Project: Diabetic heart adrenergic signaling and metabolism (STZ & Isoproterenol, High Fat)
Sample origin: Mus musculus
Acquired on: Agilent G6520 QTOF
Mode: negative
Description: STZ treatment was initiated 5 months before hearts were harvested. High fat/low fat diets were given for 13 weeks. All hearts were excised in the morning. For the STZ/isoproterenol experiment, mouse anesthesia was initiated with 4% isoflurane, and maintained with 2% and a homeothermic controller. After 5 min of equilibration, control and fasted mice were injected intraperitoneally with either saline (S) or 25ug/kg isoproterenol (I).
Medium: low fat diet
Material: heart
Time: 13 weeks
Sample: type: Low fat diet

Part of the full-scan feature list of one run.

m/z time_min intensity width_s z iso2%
165.008 20.23 5.0e3 9 1 -
78.953 20.26 3.9e3 32 - -
216.915 20.31 1.0e4 21 - -
176.925 20.31 6.7e3 22 - -
198.907 20.31 5.6e3 23 - -
254.899 20.36 8.5e3 22 - -
296.855 20.36 7.2e3 22 - -
236.890 20.38 1.3e4 24 1 7
314.869 20.38 8.6e3 24 - -
174.936 20.41 1.1e4 33 - -
374.829 20.41 4.2e3 22 - -
234.900 20.54 1.6e4 27 - -
294.865 20.56 7.3e3 24 1 -
252.909 20.58 6.4e3 28 - -
312.875 20.59 9.5e3 23 - -
232.911 21.01 2.5e4 31 - -
288.896 21.01 4.2e3 28 - -
233.911 21.03 4.2e3 31 - -
292.876 21.08 3.9e3 29 - -
208.922 21.09 5.0e3 32 - -
234.908 21.11 4.0e3 23 - -
286.897 21.14 8.2e3 29 - -
362.033 21.22 2.6e4 8 1 2
369.004 21.32 2.6e4 18 1 3
502.973 21.32 9.6e3 11 1 17
347.023 21.34 3.3e5 17 1 2
695.059 21.34 2.5e4 14 1 7
424.998 21.34 9.6e3 14 1 -
384.976 21.34 6.6e3 17 1 -
406.983 21.34 6.0e3 15 1 12
404.979 21.34 4.5e3 20 - -
717.040 21.36 6.9e3 13 1 -
135.022 21.37 4.5e3 17 1 -
446.947 21.39 9.4e3 15 1 11
273.868 21.44 7.6e3 13 - -
196.893 21.44 6.1e3 15 - -
274.867 21.44 4.7e3 24 1 -
194.894 21.46 5.8e4 13 - -
134.885 21.46 1.9e4 10 - -
176.884 21.46 1.3e4 13 1 -
195.894 21.46 1.0e4 14 - -
116.921 21.46 9.4e3 12 - -
350.843 21.46 7.6e3 15 1 21
136.883 21.46 6.6e3 11 - -
272.869 21.47 3.2e4 14 - -
289.053 21.67 2.5e4 8 1 -
271.043 21.67 2.0e4 8 1 -
298.055 21.79 1.3e5 9 1 2
662.130 21.79 1.1e4 10 1 18
358.019 21.79 6.6e3 9 1 -
320.036 21.79 4.9e3 9 1 -
435.994 21.79 4.4e3 8 1 -
205.023 22.15 3.9e3 9 - -
116.017 22.24 1.0e4 10 - -
294.978 22.24 4.7e3 9 1 -
197.027 22.25 4.8e4 9 - -
191.008 22.25 2.1e4 11 1 -
378.972 22.25 1.7e4 11 1 11
300.998 22.25 9.3e3 9 - -
372.952 22.25 7.7e3 12 1 12
377.976 22.25 4.5e3 10 - -
111.000 22.25 4.4e3 11 1 -
234.909 23.03 3.9e3 330 - -
426.002 23.88 6.2e4 12 1 3
447.982 23.89 7.8e3 12 1 -
338.971 24.03 4.2e3 11 1 -
292.876 24.46 4.8e3 274 - -
462.046 24.47 1.3e4 10 1 6
230.517 24.47 6.6e3 10 2 -
172.947 25.35 1.6e4 343 - -
136.927 25.67 4.0e3 357 - -
154.937 25.72 1.1e4 351 - -
336.881 26.02 6.1e3 285 - -
426.002 26.07 7.3e3 12 1 -
258.907 26.27 7.9e3 360 - -
286.896 26.55 8.3e3 292 - -
233.911 26.56 4.3e3 329 - -
232.911 26.58 2.6e4 334 - -
288.894 26.65 4.2e3 281 - -
208.922 26.71 5.5e3 290 - -
289.041 26.81 7.4e3 14 1 -
325.016 26.85 8.4e3 14 1 47
211.066 26.86 3.2e4 11 1 5
93.027 26.86 2.1e4 11 1 -
59.009 26.86 1.1e4 11 - -
271.085 26.88 1.1e4 10 1 -
248.959 26.99 5.3e3 33 - -
285.083 27.04 1.3e4 11 1 12
430.953 27.06 3.9e3 7 - -
519.086 27.19 1.2e4 22 1 51
265.133 27.19 9.2e3 7 1 -
227.188 27.24 4.0e3 10 1 -
465.106 27.28 9.8e3 14 1 18
421.206 27.33 1.3e4 9 1 9
279.217 27.34 1.6e4 16 1 -
293.163 27.34 4.6e3 9 1 12
325.168 27.38 5.1e3 9 1 -
465.130 27.39 5.7e3 8 - -
405.137 27.41 5.8e4 16 1 13
441.112 27.43 7.4e4 15 1 42
